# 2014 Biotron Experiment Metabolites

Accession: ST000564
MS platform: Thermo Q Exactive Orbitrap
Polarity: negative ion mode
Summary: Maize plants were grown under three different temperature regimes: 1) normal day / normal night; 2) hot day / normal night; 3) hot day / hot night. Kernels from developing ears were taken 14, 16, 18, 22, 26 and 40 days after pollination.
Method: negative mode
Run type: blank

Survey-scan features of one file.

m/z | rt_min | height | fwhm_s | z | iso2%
91.0297 | 0.06 | 6.6e5 | 4 | - | -
114.0097 | 0.06 | 4.4e5 | 3 | - | -
104.0252 | 0.06 | 3.8e5 | 4 | - | -
129.0333 | 0.06 | 2.7e5 | 3 | - | -
115.0301 | 0.06 | 2.6e5 | 3 | - | -
118.0161 | 0.07 | 6.7e7 | 1 | - | -
93.0203 | 0.07 | 4.4e7 | 1 | - | -
90.0095 | 0.07 | 2.3e7 | 1 | - | -
127.0262 | 0.07 | 2.2e7 | 1 | - | -
117.0210 | 0.07 | 2.0e7 | 1 | 1 | 2
107.0365 | 0.07 | 1.8e7 | 1 | - | -
142.0161 | 0.07 | 1.4e7 | 1 | - | -
136.0264 | 0.07 | 1.4e7 | 1 | - | -
94.0043 | 0.07 | 1.3e7 | 1 | - | -
108.0315 | 0.07 | 1.2e7 | 1 | - | -
112.0153 | 0.07 | 1.1e7 | 1 | - | -
132.0316 | 0.07 | 6.8e6 | 1 | - | -
111.0312 | 0.07 | 6.6e6 | 1 | - | -
108.0205 | 0.07 | 5.7e6 | 1 | - | -
160.0379 | 0.07 | 5.5e6 | 1 | - | -
120.0316 | 0.07 | 5.1e6 | 1 | - | -
109.0156 | 0.07 | 5.0e6 | 1 | - | -
145.0268 | 0.07 | 4.9e6 | 1 | - | -
141.0209 | 0.07 | 4.4e6 | 1 | 1 | -
135.0425 | 0.07 | 4.4e6 | 1 | - | -
131.0364 | 0.07 | 4.2e6 | 1 | - | -
128.0104 | 0.07 | 3.8e6 | 1 | - | -
116.0254 | 0.07 | 3.1e6 | 2 | - | -
135.0313 | 0.07 | 2.9e6 | 1 | - | -
92.0251 | 0.07 | 2.8e6 | 1 | - | -
159.0426 | 0.07 | 2.8e6 | 1 | - | -
83.0247 | 0.07 | 2.8e6 | 1 | - | -
160.0264 | 0.07 | 2.7e6 | 1 | - | -
123.0315 | 0.07 | 2.6e6 | 1 | - | -
126.0312 | 0.07 | 2.6e6 | 1 | - | -
144.0317 | 0.07 | 2.6e6 | 1 | - | -
122.0361 | 0.07 | 2.5e6 | 1 | - | -
106.0411 | 0.07 | 2.4e6 | 1 | - | -
121.0158 | 0.07 | 2.4e6 | 1 | - | -
125.0470 | 0.07 | 2.2e6 | 1 | - | -
134.0474 | 0.07 | 2.1e6 | 1 | - | -
120.0205 | 0.07 | 2.1e6 | 1 | - | -
121.0521 | 0.07 | 2.1e6 | 1 | - | -
133.0269 | 0.07 | 2.0e6 | 1 | - | -
145.0156 | 0.07 | 2.0e6 | 1 | - | -
82.0407 | 0.07 | 2.0e6 | 1 | - | -
96.0201 | 0.07 | 1.9e6 | 1 | - | -
136.0154 | 0.07 | 1.9e6 | 1 | - | -
147.0425 | 0.07 | 1.8e6 | 1 | - | -
146.0472 | 0.07 | 1.8e6 | 1 | - | -
110.0361 | 0.07 | 1.8e6 | 1 | - | -
134.0110 | 0.07 | 1.7e6 | 1 | - | -
156.0318 | 0.07 | 1.7e6 | 1 | - | -
112.9990 | 0.07 | 1.6e6 | 54 | - | -
124.0152 | 0.07 | 1.6e6 | 1 | - | -
155.0210 | 0.07 | 1.5e6 | 1 | - | -
122.0473 | 0.07 | 1.5e6 | 1 | - | -
147.0314 | 0.07 | 1.4e6 | 1 | - | -
148.0265 | 0.07 | 1.4e6 | 1 | - | -
119.0362 | 0.07 | 1.3e6 | 1 | - | -
163.0372 | 0.07 | 1.3e6 | 1 | - | -
158.0471 | 0.07 | 1.3e6 | 1 | - | -
97.0041 | 0.07 | 1.2e6 | 2 | - | -
109.9997 | 0.07 | 1.2e6 | 1 | - | -
159.0312 | 0.07 | 1.1e6 | 1 | - | -
139.0263 | 0.07 | 1.1e6 | 1 | - | -
132.0204 | 0.07 | 1.1e6 | 1 | - | -
174.0422 | 0.07 | 1.0e6 | 1 | - | -
169.0270 | 0.07 | 1.0e6 | 1 | - | -
124.0267 | 0.07 | 1.0e6 | 2 | - | -
111.0200 | 0.07 | 1.0e6 | 1 | - | -
137.0470 | 0.07 | 9.9e5 | 1 | - | -
134.0363 | 0.07 | 9.6e5 | 1 | - | -
130.0411 | 0.07 | 9.2e5 | 2 | - | -
155.0364 | 0.07 | 9.0e5 | 1 | - | -
171.0426 | 0.07 | 9.0e5 | 1 | - | -
149.0468 | 0.07 | 8.9e5 | 1 | - | -
145.0520 | 0.07 | 8.8e5 | 1 | - | -
133.0520 | 0.07 | 8.6e5 | 1 | - | -
184.0377 | 0.07 | 8.5e5 | 1 | - | -
161.0469 | 0.07 | 8.3e5 | 1 | - | -
133.0156 | 0.07 | 7.9e5 | 1 | - | -
143.0364 | 0.07 | 7.8e5 | 1 | - | -
168.0315 | 0.07 | 7.4e5 | 1 | - | -
99.0198 | 0.07 | 7.3e5 | 2 | - | -
150.0310 | 0.07 | 7.0e5 | 1 | - | -
183.0424 | 0.07 | 6.9e5 | 1 | - | -
109.0406 | 0.07 | 6.8e5 | 1 | - | -
167.0212 | 0.07 | 6.8e5 | 1 | - | -
173.0578 | 0.07 | 6.7e5 | 2 | - | -
169.0479 | 0.07 | 5.9e5 | 1 | - | -
95.0248 | 0.07 | 5.8e5 | 1 | - | -
170.0472 | 0.07 | 5.4e5 | 1 | - | -
124.0516 | 0.07 | 5.2e5 | 1 | - | -
157.0519 | 0.07 | 4.8e5 | 1 | - | -
152.0104 | 0.07 | 4.5e5 | 1 | - | -
185.0580 | 0.07 | 4.4e5 | 1 | - | -
146.0360 | 0.07 | 4.2e5 | 1 | - | -
173.0465 | 0.07 | 4.1e5 | 1 | - | -
121.0043 | 0.07 | 4.0e5 | 6 | - | -
